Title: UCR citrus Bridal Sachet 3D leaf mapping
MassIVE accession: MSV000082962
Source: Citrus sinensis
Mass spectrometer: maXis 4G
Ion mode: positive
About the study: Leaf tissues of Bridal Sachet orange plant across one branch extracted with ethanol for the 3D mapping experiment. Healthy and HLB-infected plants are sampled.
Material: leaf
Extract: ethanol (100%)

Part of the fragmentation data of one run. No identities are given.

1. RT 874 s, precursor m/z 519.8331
89.053 100
121.061 50
133.083 91
233.191 35
452.776 31
455.252 33
503.308 30
504.312 30
508.844 50
509.347 33
511.339 51
511.823 55
516.787 75
519.835 52

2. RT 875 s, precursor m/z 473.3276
89.053 84
113.129 59
133.084 100
177.111 91
200.955 39
233.191 54
254.146 46
277.216 59
408.762 52
409.253 41
411.226 65
411.724 42
459.283 60
464.816 52

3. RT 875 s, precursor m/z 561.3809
89.057 59
133.088 45
158.963 46
177.106 36
226.952 100
233.190 42
278.217 35
354.894 35
422.892 35
548.351 30
552.869 67
555.327 31
559.377 53
559.511 37

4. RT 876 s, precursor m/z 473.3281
113.129 54
121.063 44
133.083 71
177.113 70
188.104 45
200.953 41
233.191 43
254.139 56
277.214 100
409.253 73
411.736 55
459.284 76
464.808 59
467.293 50

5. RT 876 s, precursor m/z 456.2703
89.052 13
133.086 9
144.077 11
166.093 7
177.100 11
184.874 7
326.200 6
390.210 7
445.275 22
446.276 8
451.242 7
453.791 11
454.267 6
456.269 100

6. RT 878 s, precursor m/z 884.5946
89.054 3
91.050 3
121.062 3
133.085 5
147.079 6
177.111 5
226.955 3
233.190 15
277.218 9
353.206 3
867.556 4
867.593 6
868.564 5
884.594 100

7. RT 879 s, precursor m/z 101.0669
88.999 7
97.005 10
98.005 23
101.067 100

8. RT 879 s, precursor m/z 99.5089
97.006 100
98.003 23

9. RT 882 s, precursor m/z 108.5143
77.994 6
86.003 8
87.000 100
88.000 8
89.935 5
95.007 8
95.981 5
96.007 92
97.005 26
98.004 12
98.945 6
105.005 6
105.024 9
107.006 6

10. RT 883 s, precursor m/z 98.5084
77.994 5
87.001 100
87.123 4
88.001 11
96.005 72
97.005 39

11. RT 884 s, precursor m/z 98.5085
77.994 9
86.002 4
87.000 100
88.000 15
90.944 14
95.008 7
96.005 89
97.007 23

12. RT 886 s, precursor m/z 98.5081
87.000 100
96.006 52
97.004 17

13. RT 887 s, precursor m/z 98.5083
87.000 100
88.004 4
96.005 83
97.006 28

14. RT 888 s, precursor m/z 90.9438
82.105 15
84.998 13
85.017 14
87.001 36
87.996 20
88.019 100
88.996 18

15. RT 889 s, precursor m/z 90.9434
76.015 15
78.993 12
79.011 14
86.998 44
87.995 36
88.020 100
88.077 7

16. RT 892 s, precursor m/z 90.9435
74.939 16
77.995 14
78.995 12
79.011 14
85.000 14
85.017 11
87.001 100
88.003 53
88.020 75
90.946 26

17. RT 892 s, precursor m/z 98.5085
87.000 100
90.943 6
96.006 90
97.007 9

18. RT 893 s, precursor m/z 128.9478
88.949 65
88.963 100
90.945 74
94.009 60
111.964 56

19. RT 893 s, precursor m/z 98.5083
77.993 4
87.000 100
90.944 4
96.006 77
97.006 6

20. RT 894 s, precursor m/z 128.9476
78.992 9
90.947 8
99.942 9
102.017 14
105.948 10
106.938 10
106.990 8
107.947 10
112.084 10
125.957 7
128.947 100

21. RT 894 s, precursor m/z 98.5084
87.000 100
96.005 95
97.006 5

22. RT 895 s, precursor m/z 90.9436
82.993 7
85.018 10
87.000 100
87.999 37
88.020 16
88.997 8
90.944 27

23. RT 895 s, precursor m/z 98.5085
77.994 7
86.003 5
87.000 100
88.000 5
90.943 7
95.009 4
96.006 99
97.008 6

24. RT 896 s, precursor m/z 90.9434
75.919 13
79.015 14
85.020 27
85.992 9
86.999 100
88.001 47
88.019 28
89.000 14
90.944 53

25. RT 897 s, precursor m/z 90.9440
77.994 22
87.000 100
87.051 5
88.000 19
90.945 20

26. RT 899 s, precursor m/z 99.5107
77.995 6
87.000 100
90.945 13
96.006 32

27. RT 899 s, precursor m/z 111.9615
77.996 19
87.000 100
90.945 35
95.988 9
96.006 59
97.008 18
98.003 8
99.008 6
99.944 32
100.938 17
101.008 7
105.013 8
108.955 7
110.014 15

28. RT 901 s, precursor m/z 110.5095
80.933 7
87.001 100
88.000 19
88.953 9
89.000 12
90.943 10
95.008 21
96.006 77
97.076 10
97.954 7
98.008 9
99.943 55
100.945 13
107.008 11
